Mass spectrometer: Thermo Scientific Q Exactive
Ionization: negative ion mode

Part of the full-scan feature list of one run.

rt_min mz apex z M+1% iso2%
1.05 118.918 9.4e5 - - -
1.06 99.926 4.5e5 - - -
1.07 160.936 2.4e6 - - -
1.07 158.939 1.3e6 - - -
1.08 159.939 7.2e5 - - -
1.11 116.929 2.6e6 - - -
1.11 91.022 4.1e5 - - -
1.12 121.031 6.8e5 - - -
1.13 489.277 1.3e6 1 31 -
1.13 698.287 7.6e5 1 41 -
1.13 393.278 7.4e5 1 20 34
1.13 420.297 6.7e5 1 26 -
1.14 165.041 1.8e7 1 5 8
1.14 473.282 6.4e6 1 29 5
1.14 149.010 3.3e6 1 3 7
1.14 695.312 1.9e6 1 35 8
1.14 461.348 4.7e5 1 27 -
1.14 388.156 4.1e5 1 36 -
1.15 417.322 4.9e7 1 24 3
1.15 166.040 2.0e6 1 4 -
1.15 695.563 1.6e6 1 47 11
1.15 429.195 1.2e6 1 19 -
1.15 389.533 9.3e5 1 38 -
1.15 225.062 7.8e5 - - -
1.15 403.306 7.2e5 1 25 -
1.15 433.066 5.9e5 1 21 16
1.15 521.082 5.0e5 1 38 30
1.15 437.240 4.9e5 1 31 -
1.15 421.227 4.9e5 1 31 -
1.15 694.568 4.3e5 - - -
1.15 455.191 4.2e5 - - -
1.16 389.291 2.0e8 1 23 3
1.16 313.079 1.3e7 1 7 12
1.16 667.532 5.9e6 1 39 9
1.16 339.200 3.1e6 1 21 5
1.16 314.078 2.5e6 1 9 10
1.16 365.246 2.3e6 1 19 28
1.16 91.022 2.0e6 - - -
1.16 447.064 1.9e6 1 27 20
1.16 434.266 1.5e6 - - -
